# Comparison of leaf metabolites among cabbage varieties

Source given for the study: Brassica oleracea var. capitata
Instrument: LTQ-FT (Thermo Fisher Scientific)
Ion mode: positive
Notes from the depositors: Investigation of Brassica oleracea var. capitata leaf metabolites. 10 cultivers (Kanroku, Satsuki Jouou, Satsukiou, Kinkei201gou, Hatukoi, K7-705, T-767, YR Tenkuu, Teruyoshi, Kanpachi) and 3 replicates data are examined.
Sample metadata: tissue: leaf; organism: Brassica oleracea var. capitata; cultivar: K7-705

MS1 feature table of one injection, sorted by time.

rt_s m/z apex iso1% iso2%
3193 377.041 1.3e5 - -
3193 1123.608 8.9e4 66 -
3196 236.184 1.5e5 - -
3207 376.038 7.8e5 16 88
3217 236.184 1.3e5 - -
3218 599.409 1.2e5 39 -
3220 377.041 1.2e5 - -
3228 378.035 6.6e5 - -
3228 380.032 2.0e5 22 13
3231 235.180 6.2e5 22 -
3237 377.041 1.2e5 7 74
3238 378.035 6.3e5 14 -
3240 235.180 6.1e5 - -
3246 378.035 5.9e5 - -
3253 236.184 1.2e5 - -
3262 379.038 8.8e4 - -
3264 377.041 1.2e5 - -
3273 236.184 1.3e5 - -
3273 379.038 8.7e4 - -
3283 378.035 6.4e5 - -
3283 236.184 1.3e5 - -
3292 236.184 1.2e5 - -
3297 897.628 8.8e4 - -
3304 376.038 2.0e6 16 92
3304 235.180 9.2e5 21 1
3304 540.613 7.4e5 67 -
3304 380.032 5.7e5 18 12
3304 1361.766 9.7e4 - -
3304 551.854 9.6e4 - -
3304 1360.765 6.6e4 - -
3306 308.001 3.8e5 11 -
3307 610.261 8.2e4 - -
3309 235.183 1.0e5 12 -
3309 1361.265 9.5e4 55 -
3310 609.303 1.1e5 - -
3310 1103.707 1.0e5 - -
3314 308.001 1.2e6 14 13
3314 311.001 1.6e5 - -
3314 1114.556 6.4e4 98 -
3316 311.995 3.0e5 17 10
3316 810.400 2.2e5 - -
3317 307.998 1.8e5 - -
3317 267.951 6.4e4 - -
3320 1101.700 4.5e5 65 -
3320 376.040 2.8e5 - -
3320 308.005 1.5e5 13 -
3322 609.281 3.2e6 29 6
3322 308.001 1.4e6 14 85
3322 810.417 1.3e6 84 -
3322 235.180 5.9e5 - -
3322 818.415 1.5e5 70 -
3322 1101.670 1.3e5 67 -
3322 625.277 1.3e5 31 -
3322 1361.268 1.0e5 83 -
3322 541.283 8.3e4 - -
3326 810.375 2.0e5 24 -
3328 265.954 1.1e5 - -
3329 267.951 1.0e5 - -
3329 310.003 9.1e4 - -
3331 811.400 7.8e4 19 -
3332 307.998 1.9e5 - -
3332 810.901 1.7e5 - -
3332 309.991 1.1e5 17 33
3335 810.876 1.7e5 13 -
3335 376.038 1.6e5 - -
3335 811.376 7.9e4 - -
3344 236.184 6.7e4 - -
3345 308.001 7.7e5 13 9
3345 609.271 2.6e5 25 -
3345 265.954 6.7e4 - -
3353 308.001 9.5e5 - -
3353 235.181 3.8e5 18 -
3353 378.036 1.4e5 - -
3353 540.948 1.0e5 - -
3354 376.039 1.4e5 - -
3354 311.002 1.3e5 - -
3354 267.951 8.5e4 - -
3354 265.954 8.4e4 - -
3354 310.002 7.6e4 - -
3363 311.995 1.1e5 - -
3365 308.002 3.4e5 - -
3373 610.284 9.8e5 21 3
3373 810.399 3.3e5 72 -
3373 307.998 2.0e5 14 7
3373 311.001 1.9e5 - -
3373 540.612 1.7e5 71 -
3373 378.035 1.7e5 - -
3373 267.951 1.0e5 - -
3373 235.179 8.9e4 - -
3373 834.409 6.1e4 46 -
3374 308.002 7.4e5 15 2
3374 235.180 4.3e5 - -
3374 311.995 3.2e5 - -
3374 378.036 1.0e5 - -
3374 810.437 9.3e4 86 -
3374 1361.766 7.7e4 - -
3374 609.238 7.3e4 - -
3380 235.181 2.6e5 - -
3383 308.001 1.1e6 13 -
3383 235.180 3.7e5 - -
3383 540.948 9.7e4 - -
3383 267.951 9.5e4 - -
3383 609.238 7.2e4 - -
3389 610.273 6.3e4 - -
3396 609.281 3.6e6 28 6
3396 308.001 1.5e6 13 80
3396 1101.701 6.4e5 65 19
3396 235.181 4.9e5 23 -
3396 311.995 3.8e5 16 -
3396 810.400 2.2e5 100 -
3396 376.038 2.0e5 21 94
3396 540.613 2.0e5 70 -
3396 625.277 1.5e5 24 -
3396 265.954 1.5e5 - -
3396 267.952 1.3e5 - -
3396 1115.057 7.2e4 - -
3398 810.375 2.4e5 77 -
3398 1360.765 6.6e4 131 -
3401 810.417 1.5e6 84 -
3401 818.416 1.6e5 83 -
3401 267.951 1.4e5 - -
3401 609.238 9.9e4 19 -
3401 811.377 8.8e4 - -
3401 1119.728 6.2e4 - -
3401 380.033 6.0e4 - -
3405 265.954 6.2e4 - -
3407 311.995 4.0e5 - -
3407 540.613 2.3e5 78 -
3407 311.001 2.1e5 - -
3407 1361.767 1.0e5 - -
3407 810.340 8.5e4 - -
3407 819.417 7.3e4 - -
3407 641.272 6.8e4 - -
